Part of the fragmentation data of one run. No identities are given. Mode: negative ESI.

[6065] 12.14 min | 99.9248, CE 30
72.7657 | 10
78.2783 | 12
99.9248 | 999

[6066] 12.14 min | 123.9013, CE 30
65.9972 | 73
79.9562 | 47
94.9800 | 51
96.0191 | 292
96.9591 | 142
123.9014 | 999

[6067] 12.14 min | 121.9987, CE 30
50.8960 | 72
61.9870 | 539
79.9028 | 92
79.9563 | 117
93.1238 | 92
94.9795 | 164
96.0193 | 999
97.8857 | 90

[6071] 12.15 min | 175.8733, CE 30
79.9562 | 45
95.9157 | 999

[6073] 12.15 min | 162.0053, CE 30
61.9872 | 128
66.0086 | 467
115.9199 | 999
116.9201 | 67
118.0151 | 660
118.9919 | 57

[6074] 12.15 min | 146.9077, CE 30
57.9745 | 39
61.9872 | 999

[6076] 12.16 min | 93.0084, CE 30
65.0133 | 238
65.9973 | 999
93.0085 | 599

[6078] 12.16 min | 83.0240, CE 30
52.4042 | 20
66.9581 | 34
83.0239 | 999

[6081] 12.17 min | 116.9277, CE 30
66.0086 | 203
90.0089 | 31
99.9249 | 258
100.9249 | 22
116.9277 | 999

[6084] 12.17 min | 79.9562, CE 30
79.9563 | 999

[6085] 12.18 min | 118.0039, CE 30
66.0086 | 999
100.9246 | 46
118.0042 | 149

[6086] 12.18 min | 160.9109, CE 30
66.0086 | 331
90.0085 | 100
115.9199 | 999
116.9198 | 138
116.9276 | 59
117.9179 | 134
118.0152 | 458
123.9012 | 90
125.8989 | 119
134.0466 | 79
160.9110 | 856

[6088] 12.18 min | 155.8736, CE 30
57.9745 | 999
66.0082 | 37
77.0055 | 272
80.9640 | 374
85.0033 | 301
93.0003 | 46
96.9591 | 71
102.0092 | 52
108.9896 | 117
113.9255 | 137
115.9238 | 34
155.8737 | 821

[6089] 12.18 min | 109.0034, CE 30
65.0132 | 323
66.0083 | 404
67.9499 | 237
81.9924 | 456
99.9246 | 327
109.0033 | 999

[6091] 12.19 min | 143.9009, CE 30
79.9562 | 999

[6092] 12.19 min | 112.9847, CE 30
68.9946 | 999
95.9511 | 33

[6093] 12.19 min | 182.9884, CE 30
68.9946 | 619
112.9847 | 999

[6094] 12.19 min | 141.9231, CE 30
99.9248 | 999
100.9248 | 60
109.9331 | 126
141.9233 | 62

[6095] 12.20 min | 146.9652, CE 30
57.9745 | 57
61.9872 | 999

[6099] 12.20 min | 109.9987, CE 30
52.4119 | 12
60.3335 | 13
63.4403 | 15
66.0086 | 22
99.9249 | 35
103.5464 | 16
109.9987 | 999

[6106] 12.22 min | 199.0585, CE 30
61.9872 | 999

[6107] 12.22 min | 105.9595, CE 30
65.0132 | 67
87.0660 | 12
105.9595 | 999

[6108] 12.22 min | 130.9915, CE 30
61.9871 | 999

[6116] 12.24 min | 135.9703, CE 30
65.0133 | 276
65.9972 | 108
66.0086 | 228
79.9564 | 26
80.9639 | 140
87.9994 | 154
93.0084 | 37
93.0195 | 213
99.9250 | 39
105.9598 | 48
109.0511 | 51
109.9411 | 634
109.9985 | 35
135.9703 | 999

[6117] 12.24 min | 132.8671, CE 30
66.0679 | 28
68.9946 | 945
90.0085 | 54
106.0036 | 59
112.9847 | 231
115.9198 | 430
132.8672 | 999

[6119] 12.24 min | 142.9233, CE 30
79.9563 | 999
99.9248 | 128
100.9250 | 111

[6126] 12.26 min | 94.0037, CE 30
66.0085 | 273
67.0006 | 138
79.9561 | 300
81.8756 | 104
85.1151 | 112
94.0038 | 999

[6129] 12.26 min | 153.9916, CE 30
66.0086 | 41
85.0032 | 473
87.9994 | 999
96.9589 | 57
102.0300 | 44
103.9942 | 34
112.1543 | 58
127.0255 | 569
139.1174 | 38
153.9917 | 826

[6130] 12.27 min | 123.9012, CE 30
65.9972 | 76
79.9562 | 88
93.0084 | 47
94.9799 | 75
96.0193 | 254
96.9593 | 285
103.8854 | 43
123.9014 | 999

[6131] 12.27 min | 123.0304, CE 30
64.0055 | 72
65.9974 | 87
79.9564 | 73
96.0194 | 999

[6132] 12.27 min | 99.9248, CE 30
53.1605 | 11
59.1899 | 12
69.8959 | 13
70.2089 | 11
85.5892 | 12
87.5955 | 14
99.9248 | 999

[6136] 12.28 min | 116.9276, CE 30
66.0086 | 179
90.0085 | 38
99.9248 | 265
100.9248 | 27
116.9277 | 999

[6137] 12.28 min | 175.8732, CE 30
95.9157 | 999

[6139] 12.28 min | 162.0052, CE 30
61.9872 | 134
66.0086 | 437
115.9199 | 999
116.9201 | 75
118.0151 | 644
118.9917 | 79

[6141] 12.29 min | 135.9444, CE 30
65.0133 | 234
65.9973 | 58
66.0086 | 279
79.9559 | 34
80.9641 | 137
87.9994 | 183
93.0196 | 254
99.9247 | 36
105.9598 | 54
109.0511 | 35
109.9410 | 999
135.9444 | 345

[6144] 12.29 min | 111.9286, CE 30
63.9612 | 94
68.9946 | 999
79.9562 | 346
95.9513 | 49
111.9284 | 71

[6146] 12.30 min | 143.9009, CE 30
79.9562 | 999
143.9007 | 31

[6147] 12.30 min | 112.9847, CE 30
68.9946 | 999
95.9512 | 42
112.9848 | 36

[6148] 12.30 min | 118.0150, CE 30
66.0086 | 999
100.9252 | 70
118.0152 | 813

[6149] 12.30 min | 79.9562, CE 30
79.9562 | 999

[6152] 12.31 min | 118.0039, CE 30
66.0085 | 999
100.9249 | 60
118.0040 | 177

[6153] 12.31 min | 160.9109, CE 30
66.0085 | 324
90.0088 | 128
115.9198 | 999
116.9198 | 141
116.9274 | 44
117.9183 | 157
118.0151 | 527
123.9009 | 68
125.8990 | 174
134.0464 | 118
160.9110 | 869

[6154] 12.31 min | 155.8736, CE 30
57.9745 | 999
77.0055 | 222
79.9561 | 57
80.9641 | 406
85.0032 | 340
93.0004 | 61
96.9593 | 135
102.0087 | 35
108.9898 | 125
112.1532 | 33
113.9253 | 127
155.8738 | 868

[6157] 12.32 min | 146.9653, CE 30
57.9745 | 50
61.9872 | 999

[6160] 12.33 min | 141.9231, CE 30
99.9248 | 999
100.9250 | 61
109.9331 | 135
141.9229 | 78

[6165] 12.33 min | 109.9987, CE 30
66.0086 | 35
66.0629 | 12
80.9640 | 16
99.9249 | 34
109.9987 | 999

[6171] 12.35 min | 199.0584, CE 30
61.9872 | 999

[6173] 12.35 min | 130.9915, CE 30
61.9872 | 999

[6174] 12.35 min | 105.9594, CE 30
65.0133 | 33
80.9625 | 13
105.9595 | 999

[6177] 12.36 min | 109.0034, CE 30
52.0643 | 160
66.0085 | 304
81.9923 | 999
109.0034 | 568

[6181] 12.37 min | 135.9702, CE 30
65.0134 | 276
65.9971 | 96
66.0087 | 289
79.9561 | 33
80.9641 | 226
87.9994 | 208
93.0196 | 236
93.0332 | 32
99.9248 | 58
105.9589 | 47
109.0034 | 50
109.0510 | 41
109.9411 | 914
135.9704 | 999

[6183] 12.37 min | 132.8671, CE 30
65.9976 | 32
68.9945 | 708
69.9059 | 22
77.0134 | 35
79.9562 | 31
90.0087 | 55
106.0036 | 107
106.0402 | 43
112.9846 | 209
115.9199 | 534
132.8671 | 999

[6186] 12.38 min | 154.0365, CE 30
66.0085 | 76
85.0033 | 622
87.9993 | 999
96.9590 | 81
102.0300 | 38
103.9946 | 41
127.0254 | 894
147.8990 | 40
154.0373 | 46

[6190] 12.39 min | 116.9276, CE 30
66.0086 | 140
90.0087 | 26
99.9248 | 244
100.9249 | 27
116.9277 | 999

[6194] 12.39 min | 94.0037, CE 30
65.9974 | 211
66.0086 | 255
67.0007 | 105
79.9562 | 151
94.0039 | 999

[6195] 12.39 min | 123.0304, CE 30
64.0056 | 52
65.9973 | 52
79.9561 | 108
94.9796 | 98
96.0193 | 999

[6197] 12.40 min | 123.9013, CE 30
65.9973 | 144
79.9562 | 51
88.0420 | 34
94.9797 | 83
96.0194 | 327
96.9590 | 314
123.9013 | 999

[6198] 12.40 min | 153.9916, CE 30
66.0086 | 64
76.9948 | 34
80.9639 | 60
85.0033 | 678
87.9993 | 991
96.9590 | 152
103.9940 | 46
119.0081 | 34
127.0254 | 999
153.9917 | 791

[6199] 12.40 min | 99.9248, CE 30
56.3251 | 11
65.7197 | 10
78.3670 | 11
79.7399 | 11
81.1971 | 11
88.1887 | 13
90.7912 | 10
99.9249 | 999

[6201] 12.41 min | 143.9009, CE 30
79.9562 | 999
80.9946 | 30
143.9007 | 34

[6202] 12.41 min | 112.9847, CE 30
68.9946 | 999
95.9513 | 48
112.9846 | 32

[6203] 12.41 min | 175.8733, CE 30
79.9562 | 33
95.9157 | 999

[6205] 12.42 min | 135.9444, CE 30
65.0133 | 256
65.9972 | 46
66.0086 | 212
80.9640 | 136
87.9993 | 138
93.0197 | 215
100.9249 | 31
105.9595 | 39
109.0509 | 39
109.9411 | 999
135.9446 | 320

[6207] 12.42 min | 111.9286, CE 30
63.9612 | 70
68.9946 | 999
79.9562 | 435
95.9512 | 52
111.9284 | 70

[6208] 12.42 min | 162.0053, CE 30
61.9871 | 123
66.0086 | 390
115.9199 | 999
116.9201 | 78
118.0151 | 539
118.9918 | 57

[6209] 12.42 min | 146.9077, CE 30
57.9745 | 51
61.9871 | 999
146.9080 | 32

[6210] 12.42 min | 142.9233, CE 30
79.9562 | 999
99.9248 | 94
100.9249 | 73

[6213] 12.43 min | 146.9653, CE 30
57.9744 | 53
61.9871 | 999

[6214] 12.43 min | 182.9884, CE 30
68.9946 | 599
112.9847 | 999

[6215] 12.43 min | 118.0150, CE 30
66.0086 | 999
100.9250 | 51
118.0152 | 738

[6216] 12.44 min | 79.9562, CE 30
79.9562 | 999

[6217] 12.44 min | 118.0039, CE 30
66.0086 | 999
100.9249 | 60
118.0041 | 153

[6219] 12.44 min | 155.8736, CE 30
57.9745 | 999
77.0055 | 234
79.9562 | 37
80.9641 | 310
85.0033 | 297
93.0006 | 53
96.9591 | 38
108.9895 | 64
113.9251 | 45
155.8737 | 784

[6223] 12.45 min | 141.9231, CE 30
99.9248 | 999
100.9249 | 68
109.9330 | 117
141.9232 | 76

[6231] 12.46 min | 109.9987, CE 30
66.0085 | 20
67.9139 | 15
99.9247 | 39
109.9987 | 999

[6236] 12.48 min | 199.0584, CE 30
61.9872 | 999
118.0039 | 33

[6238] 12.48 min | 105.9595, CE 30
51.9312 | 10
65.0132 | 65
105.9595 | 999

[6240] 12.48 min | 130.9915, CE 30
61.9872 | 999

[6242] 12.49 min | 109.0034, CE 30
65.0134 | 246
66.0087 | 340
81.9922 | 999
109.0034 | 492

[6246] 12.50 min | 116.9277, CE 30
66.0086 | 205
90.0087 | 27
99.9249 | 268
100.9250 | 30
116.9277 | 999

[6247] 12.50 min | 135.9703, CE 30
65.0134 | 139
65.9974 | 50
66.0085 | 137
80.9641 | 85
87.9996 | 83
93.0195 | 93
109.9411 | 999
135.9704 | 501

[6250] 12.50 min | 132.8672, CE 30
68.9946 | 914
77.0132 | 48
79.9565 | 32
90.0090 | 129
106.0038 | 66
106.0403 | 42
108.9985 | 33
112.9846 | 262
115.9200 | 464
116.9201 | 36
132.8672 | 999

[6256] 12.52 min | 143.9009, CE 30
79.9562 | 999

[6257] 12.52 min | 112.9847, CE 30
68.9946 | 999
95.9513 | 75
112.9848 | 30

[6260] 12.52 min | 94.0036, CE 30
64.9524 | 103
66.0085 | 311
78.0068 | 122
79.9560 | 225
94.0037 | 999

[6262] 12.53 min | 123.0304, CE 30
64.0055 | 47
65.9972 | 50
69.0172 | 37
79.9562 | 193
94.9799 | 78
96.0193 | 999

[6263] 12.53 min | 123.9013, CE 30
53.9716 | 27
65.9974 | 145
79.9562 | 92
80.0251 | 32
85.9009 | 35
94.9799 | 148
96.0192 | 276
96.9590 | 292
123.9013 | 999

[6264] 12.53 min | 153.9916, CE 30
66.0087 | 49
85.0033 | 479
87.9994 | 999
96.9596 | 151
103.9948 | 41
127.0254 | 725
153.9917 | 769

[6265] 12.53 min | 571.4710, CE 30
61.9872 | 999
165.0379 | 30

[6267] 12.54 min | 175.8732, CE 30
79.9563 | 34
95.9158 | 999

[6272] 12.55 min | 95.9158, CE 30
79.9562 | 34
95.9158 | 999

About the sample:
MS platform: Thermo Q Exactive Orbitrap
Preparation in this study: Cells detached with trypsin, extracted in 80% methanol, sonicated 30 min at 4 C, kept at -20 C for 1 h; supernatant analysed by reversed-phase UHPLC (HSS T3) ESI-MS/MS on Q Exactive, positive and negative mode.
Run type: pooled QC
Method: negative mode, reversed phase
Sample: chromatography: Reversed phase; Acquity UPLC HSS T3 (150 x 2.1mm,1.8um); material: Cultured cells
Project: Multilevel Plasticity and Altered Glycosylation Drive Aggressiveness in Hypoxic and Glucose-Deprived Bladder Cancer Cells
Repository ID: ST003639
